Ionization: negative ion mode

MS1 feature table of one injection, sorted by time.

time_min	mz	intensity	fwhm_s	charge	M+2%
12.77	137.008	2.8e1	5	-	-
12.77	486.281	1.9e1	6	-	-
12.77	325.189	9.3e0	6	-	-
12.77	187.977	6.1e0	4	-	-
12.78	114.936	1.6e1	6	-	-
12.78	144.920	8.2e0	3	-	-
12.78	188.851	5.1e0	4	-	-
12.79	309.173	2.4e1	9	-	-
12.79	102.943	1.9e1	7	-	-
12.79	195.810	2.1e1	11	-	-
12.80	241.806	6.1e0	5	-	-
12.81	199.849	2.0e1	4	-	-
12.81	176.847	7.1e0	3	-	-
12.82	102.948	1.5e1	4	-	-
12.82	637.141	7.3e0	10	-	-
12.84	118.926	1.2e1	3	-	-
12.84	199.801	1.0e1	5	-	-
12.85	183.014	9.1e0	2	-	-
12.85	153.873	7.1e0	8	-	-
12.86	445.237	1.3e1	3	-	-
12.86	270.869	5.1e0	4	-	-
12.86	103.916	4.1e0	3	-	-
12.87	199.853	1.8e1	9	-	-
12.88	142.949	4.1e0	4	-	-
12.89	195.806	1.8e1	4	-	-
12.89	339.189	5.1e0	7	-	-
12.90	311.163	3.4e1	5	-	-
12.90	162.839	2.1e1	15	-	-
12.90	168.836	1.6e1	10	-	-
12.90	542.732	7.1e0	5	-	-
12.90	117.929	3.2e1	9	-	-
12.91	486.276	1.8e1	3	-	-
12.92	118.996	5.2e0	7	-	-
12.94	309.170	2.1e1	5	-	-
12.94	187.852	8.1e0	6	-	-
12.95	137.008	3.2e1	22	-	-
12.95	713.145	3.0e0	6	-	-
12.96	197.803	1.9e1	4	-	-
12.96	195.813	1.5e1	9	-	-
12.97	421.216	5.1e0	6	-	-
12.98	102.948	1.4e1	4	-	-
12.98	127.872	1.1e1	5	-	-
12.98	312.172	6.1e0	4	-	-
12.99	101.933	1.5e1	4	-	-
13.00	153.875	5.6e0	3	-	-
13.02	160.848	1.1e1	4	-	-
13.03	195.807	1.8e1	8	-	-
13.03	199.848	1.5e1	7	-	-
13.03	159.872	5.5e0	4	-	-
13.04	125.871	1.3e1	4	-	-
13.04	163.862	1.2e1	5	-	-
13.04	197.852	5.9e0	6	-	-
13.05	170.835	3.2e1	25	-	-
13.05	183.012	1.0e1	6	-	-
13.06	117.927	2.7e1	15	-	-
13.06	178.971	7.1e0	5	-	-
13.06	555.282	6.1e0	7	-	-
13.06	637.142	3.0e0	3	-	-
13.07	172.827	1.9e1	3	-	-
13.07	113.929	1.1e1	5	-	-
13.07	208.830	8.1e0	6	-	-
13.08	125.930	2.5e1	7	-	-
13.08	206.972	1.4e1	3	-	-
13.10	425.268	5.1e0	5	-	-
13.11	309.185	1.4e1	4	-	-
13.12	299.258	1.3e1	5	-	-
13.12	174.832	1.3e1	8	-	-
13.12	134.987	4.6e0	5	-	-
13.12	113.926	7.1e0	9	-	-
13.12	368.973	4.1e0	4	-	-
13.13	199.855	1.9e1	6	-	-
13.14	153.872	7.1e0	11	-	-
13.15	144.923	1.6e1	4	-	-
13.15	161.868	1.3e1	4	-	-
13.16	481.248	4.1e0	5	-	-
13.17	263.164	2.6e1	9	-	-
13.17	114.935	1.6e1	12	-	-
13.18	146.932	1.1e1	3	-	-
13.18	127.873	1.0e1	6	-	-
13.18	128.931	6.1e0	4	-	-
13.18	188.890	5.1e0	4	-	-
13.19	405.272	3.0e1	6	-	-
13.19	102.945	1.6e1	10	-	-
13.20	172.835	2.8e1	8	-	-
13.20	136.891	2.2e1	10	-	-
13.20	421.227	6.1e0	3	-	-
13.21	162.836	1.5e1	2	-	-
13.21	174.836	8.1e0	4	-	-
13.21	163.847	3.1e0	2	-	-
13.22	144.918	1.3e1	4	-	-
13.23	125.927	1.9e1	13	-	-
13.23	199.849	1.7e1	5	-	-
13.23	135.898	5.1e0	6	-	-
13.24	161.862	1.0e1	2	-	-
13.25	123.901	7.4e0	5	-	-
13.25	195.864	5.8e0	6	-	-
13.26	263.163	3.2e1	3	-	-
13.26	265.149	7.1e0	4	-	-
13.27	129.933	5.1e0	3	-	-
13.28	199.853	2.2e1	4	-	-
13.28	165.870	8.1e0	4	-	-
13.28	206.968	7.1e0	4	-	-
13.28	555.303	3.0e0	4	-	-
13.28	118.932	1.4e1	3	-	-
13.29	197.803	1.2e1	4	-	-
13.30	518.965	1.0e1	5	-	-
13.30	112.986	9.1e0	20	-	-
13.31	170.837	2.7e1	4	-	-
13.32	155.865	7.7e0	4	-	-
13.33	118.927	1.3e1	4	-	-
13.33	741.470	1.2e1	4	-	-
13.35	144.928	9.7e0	3	-	-
13.36	405.272	2.6e1	7	-	-
13.36	172.828	2.3e1	6	-	-
13.37	170.834	3.7e1	8	-	-
13.37	142.935	4.1e0	6	-	-
13.38	311.171	2.3e1	10	-	-
13.38	707.457	1.4e1	3	-	-
13.38	174.869	1.3e1	2	-	-
13.39	136.891	1.8e1	4	-	-
13.39	195.811	1.4e1	6	-	-
13.39	123.903	5.1e0	4	-	-
13.40	183.861	4.1e0	5	-	-
13.41	197.862	7.0e0	5	-	-
13.42	199.858	2.7e1	5	-	-
13.42	162.841	1.1e1	3	-	-
13.43	742.481	4.1e0	3	-	-
13.44	125.875	1.4e1	8	-	-
13.46	199.802	1.0e1	5	-	-
13.46	210.825	8.1e0	3	-	-
13.46	128.927	5.1e0	4	-	-
13.47	741.479	5.1e0	4	-	-
13.47	202.932	5.1e0	4	-	-
13.48	172.834	2.7e1	5	-	-
13.48	136.887	2.4e1	4	-	-
13.48	114.937	1.8e1	11	-	-
13.48	182.865	5.1e0	5	-	-
13.49	125.926	1.9e1	5	-	-
13.50	134.896	3.6e1	10	-	-
13.50	199.852	2.6e1	4	-	-
13.50	120.897	7.1e0	3	-	-
13.50	164.838	4.1e0	4	-	-
13.50	492.077	3.0e0	6	-	-
13.50	178.861	8.1e0	5	-	-
13.50	197.855	7.7e0	4	-	-
13.51	170.833	3.6e1	7	-	-
13.51	174.866	1.7e1	8	-	-
13.51	102.936	8.4e0	4	-	-
13.52	293.176	1.3e1	4	-	-
13.52	195.812	1.2e1	8	-	-
13.53	118.926	1.5e1	4	-	-
13.55	102.941	1.3e1	4	-	-
13.56	112.984	1.6e1	8	-	-
13.57	125.929	2.1e1	10	-	-
13.57	174.827	1.1e1	2	-	-
13.57	406.276	8.1e0	8	-	-
13.57	344.865	5.1e0	5	-	-
13.57	481.332	4.1e0	6	-	-
13.58	101.924	7.1e0	6	-	-
13.59	486.281	1.7e1	6	-	-
13.59	321.202	9.1e0	4	-	-
13.60	174.871	1.5e1	4	-	-
13.61	127.866	5.7e0	4	-	-
13.61	123.905	6.1e0	6	-	-
13.62	172.830	2.4e1	5	-	-
13.62	353.191	1.1e1	3	-	-
13.63	136.895	1.8e1	6	-	-
13.64	101.934	1.3e1	6	-	-
13.64	145.931	5.4e0	5	-	-
13.64	142.940	4.1e0	3	-	-
13.65	125.871	8.3e0	6	-	-
13.66	159.871	9.4e0	5	-	-
13.66	146.947	6.3e0	5	-	-
13.66	195.860	5.1e0	5	-	-
13.67	405.264	2.4e1	6	-	-
13.67	741.506	1.1e1	5	-	-
13.67	161.870	8.1e0	5	-	-
13.67	195.847	4.6e0	5	-	-
13.67	132.872	6.1e0	3	-	-
13.67	118.988	6.1e0	4	-	-
13.68	162.839	1.1e1	4	-	-
13.68	183.016	7.1e0	5	-	-
13.69	102.948	1.7e1	5	-	-
13.69	123.899	5.4e0	3	-	-
13.70	174.866	1.9e1	7	-	-
13.70	168.836	1.8e1	3	-	-
13.70	311.159	1.1e1	6	-	-
13.71	112.984	1.2e1	6	-	-
13.71	270.864	6.3e0	9	-	-
13.72	421.229	9.1e0	6	-	-
13.72	170.831	2.9e1	4	-	-
13.72	114.936	1.7e1	16	-	-
13.72	160.841	1.4e1	3	-	-
13.72	195.812	9.5e0	8	-	-
13.76	170.837	2.8e1	6	-	-
13.76	216.855	1.1e1	3	-	-
13.77	311.171	9.1e0	5	-	-
13.77	714.186	6.9e0	5	-	-
13.78	183.853	9.8e0	4	-	-
13.78	137.009	2.3e1	18	-	-
13.78	353.203	1.7e1	6	-	-
13.78	162.844	1.4e1	4	-	-
13.79	405.268	2.8e1	6	-	-
13.79	172.833	2.5e1	11	-	-
13.79	272.790	1.2e1	5	-	-
13.79	192.838	5.8e0	3	-	-
13.80	325.186	2.4e1	16	-	-
13.81	117.932	2.6e1	4	-	-
13.81	125.927	2.6e1	18	-	-
13.81	125.874	8.1e0	3	-	-
13.82	125.899	5.6e0	3	-	-
13.82	162.982	5.4e0	7	-	-
13.82	127.926	4.1e0	3	-	-
13.82	483.708	4.1e0	5	-	-
13.83	145.929	6.1e0	4	-	-
13.84	168.835	2.6e1	4	-	-
13.84	180.859	5.6e0	3	-	-
13.85	216.859	1.6e1	7	-	-
13.85	465.304	9.1e0	4	-	-
13.85	186.886	4.1e0	3	-	-
13.86	144.924	1.6e1	10	-	-
13.86	486.277	1.2e1	7	-	-
13.86	210.819	6.1e0	4	-	-
13.86	176.831	4.1e0	8	-	-
13.87	485.281	3.4e1	11	-	-
13.88	112.987	1.2e1	6	-	-
13.89	125.879	8.1e0	7	-	-
13.89	162.836	1.0e1	4	-	-
13.90	132.902	4.1e0	5	-	-
13.93	123.905	7.1e0	4	-	-
13.93	132.865	5.1e0	3	-	-
13.93	734.493	5.1e0	4	-	-
13.94	118.931	1.2e1	5	-	-
13.94	195.813	9.1e0	5	-	-
13.94	183.017	8.1e0	3	-	-
13.94	101.930	1.8e1	6	-	-
13.94	926.256	9.6e0	3	-	-
13.94	126.931	5.1e0	4	-	-
13.94	167.859	4.1e0	4	-	-
13.95	170.833	3.1e1	18	-	-
13.95	137.006	1.7e1	5	-	-
13.95	421.241	7.1e0	5	-	-
13.96	112.985	1.9e1	3	-	-
13.96	265.143	7.1e0	4	-	-
13.98	707.449	1.4e1	5	-	-
13.99	325.184	2.7e1	4	-	-
14.00	160.840	1.3e1	8	-	-
14.00	125.868	8.7e0	5	-	-
14.00	405.266	3.2e1	3	-	-
14.01	174.862	2.2e1	3	-	-
14.02	118.901	1.0e1	5	-	-
14.03	129.931	5.1e0	3	-	-
14.03	153.874	4.7e0	6	-	-
14.05	125.873	5.1e0	5	-	-
14.05	112.982	1.6e1	6	-	-
14.05	118.929	1.2e1	5	-	-
14.06	216.851	1.5e1	6	-	-
14.06	118.924	1.2e1	5	-	-
14.06	197.807	1.0e1	5	-	-
14.06	141.933	5.1e0	4	-	-
14.07	308.750	7.1e0	6	-	-
14.08	293.176	1.2e1	9	-	-
14.09	707.459	2.2e1	6	-	-
14.09	144.923	2.0e1	3	-	-
14.09	159.868	1.3e1	4	-	-
14.10	125.928	2.6e1	3	-	-
14.10	165.868	4.1e0	2	-	-
14.11	187.855	7.1e0	5	-	-
14.11	104.932	4.1e0	3	-	-
14.11	168.835	1.9e1	4	-	-
14.12	325.186	3.6e1	5	-	-
14.13	926.230	9.1e0	4	-	-
14.13	265.149	8.1e0	7	-	-
14.13	123.902	6.6e0	4	-	-
14.14	174.827	1.6e1	9	-	-
14.15	200.860	2.0e1	11	-	-
14.15	112.985	1.3e1	4	-	-
14.15	421.236	7.8e0	3	-	-
14.15	198.852	7.1e0	6	-	-
14.15	321.214	5.1e0	4	-	-
14.16	118.903	8.1e0	10	-	-
14.16	429.281	7.1e0	4	-	-
14.16	714.484	3.0e0	4	-	-
14.17	199.853	3.2e1	9	-	-
14.17	136.891	3.0e1	14	-	-
14.17	810.485	3.0e0	5	-	-
14.20	160.844	7.1e0	4	-	-
14.21	170.833	3.6e1	5	-	-
14.21	405.268	2.9e1	13	-	-
14.21	172.832	2.5e1	6	-	-
14.22	164.836	9.1e0	2	-	-
14.23	293.181	1.7e1	18	-	-
14.23	197.804	9.1e0	3	-	-
14.24	270.864	7.7e0	3	-	-
14.24	138.890	4.1e0	6	-	-
14.25	172.828	2.3e1	3	-	-
14.25	125.928	2.2e1	15	-	-
14.25	142.946	7.1e0	5	-	-
14.27	102.937	1.2e1	5	-	-
14.28	486.294	1.4e1	5	-	-
14.29	178.863	1.2e1	5	-	-
14.29	743.489	1.0e1	7	-	-
14.29	344.861	6.1e0	4	-	-
14.30	160.849	6.1e0	3	-	-
14.31	405.265	3.0e1	6	-	-
14.31	144.923	2.6e1	6	-	-
14.32	485.284	3.0e1	2	-	-
14.32	199.855	2.9e1	4	-	-
14.32	102.932	1.9e1	3	-	-
14.32	113.925	1.4e1	11	-	-
14.32	705.432	1.3e1	2	-	-
14.32	184.860	9.2e0	6	-	-
14.33	118.932	1.5e1	4	-	-
14.33	326.175	8.3e0	5	-	-
14.33	176.857	1.2e1	4	-	-
14.36	132.869	7.1e0	5	-	-
14.37	101.934	2.0e1	8	-	-
14.37	447.251	1.6e1	8	-	-
14.38	197.857	1.1e1	3	-	-
14.39	172.833	2.3e1	5	-	-
14.39	174.867	2.0e1	6	-	-
14.40	170.835	2.9e1	12	-	-
14.41	457.796	8.1e0	6	-	-
14.42	421.231	1.9e1	13	-	-
14.43	123.905	1.5e1	4	-	-
14.44	118.930	1.5e1	5	-	-
14.45	178.871	6.1e0	3	-	-
14.46	216.853	1.6e1	10	-	-
14.47	321.216	9.1e0	5	-	-
14.48	114.935	2.2e1	3	-	-
14.48	707.465	2.1e1	5	-	-
14.49	160.845	1.0e1	3	-	-
14.49	136.893	2.4e1	12	-	-
14.50	199.851	3.3e1	7	-	-
14.50	353.205	1.0e1	6	-	-
14.50	311.165	6.1e0	5	-	-
14.50	167.866	5.8e0	3	-	-
14.51	485.286	2.4e1	7	-	-
14.51	123.903	1.1e1	4	-	-
14.52	113.924	1.8e1	3	-	-
14.52	705.459	1.1e1	10	-	-
14.52	184.872	1.1e1	4	-	-
14.53	168.837	1.8e1	4	-	-
14.53	206.827	7.1e0	4	-	-
14.54	492.113	8.1e0	3	-	-
14.54	118.903	9.5e0	8	-	-
14.55	137.011	1.4e1	9	-	-
14.56	708.464	7.1e0	6	-	-
14.57	114.938	2.3e1	8	-	-
14.57	176.856	1.1e1	5	-	-
14.59	200.852	2.6e1	5	-	-
14.59	485.276	2.3e1	5	-	-
14.59	142.945	7.1e0	5	-	-
14.60	208.825	1.8e1	8	-	-
14.60	134.862	7.1e0	4	-	-
14.60	129.936	5.2e0	3	-	-
14.60	170.834	3.2e1	7	-	-
14.61	406.266	1.6e1	5	-	-
14.61	265.151	7.1e0	4	-	-
14.62	263.160	1.1e1	6	-	-
14.62	218.820	9.1e0	3	-	-
14.64	656.434	1.5e1	3	-	-
14.65	174.862	2.4e1	9	-	-
14.65	112.987	1.8e1	11	-	-
14.65	486.290	8.3e0	5	-	-
14.66	326.199	8.9e0	4	-	-
14.66	153.870	7.1e0	6	-	-
14.68	102.934	1.5e1	5	-	-
14.69	101.932	2.4e1	10	-	-
14.70	406.278	1.2e1	5	-	-
14.70	189.854	1.0e1	5	-	-
14.72	114.932	1.7e1	7	-	-
14.72	435.677	4.1e0	5	-	-
14.73	199.854	3.6e1	12	-	-
14.75	118.902	1.8e1	6	-	-
14.75	123.903	9.2e0	4	-	-
14.76	300.864	8.1e0	5	-	-
14.76	200.857	3.0e1	24	-	-
14.76	407.268	7.2e0	4	-	-
14.76	812.557	6.1e0	4	-	-
14.76	652.625	5.1e0	4	-	-
14.77	174.865	2.1e1	13	-	-
14.79	170.837	1.8e1	8	-	-
14.79	465.320	1.2e1	6	-	-
14.80	290.771	7.1e0	5	-	-
14.81	168.838	1.7e1	7	-	-
14.82	180.860	9.1e0	7	-	-
14.82	485.276	2.9e1	4	-	-
14.82	118.929	1.8e1	16	-	-
14.84	169.872	7.2e0	5	-	-
14.84	127.881	5.1e0	5	-	-
14.85	293.181	3.0e1	4	-	-
14.85	339.201	1.1e1	4	-	-
14.85	210.821	1.1e1	6	-	-
14.86	118.925	2.0e1	6	-	-
14.86	182.864	9.1e0	5	-	-
14.87	135.893	1.2e1	4	-	-
14.88	120.901	8.1e0	8	-	-
14.90	101.929	2.1e1	9	-	-
14.90	172.835	1.6e1	11	-	-
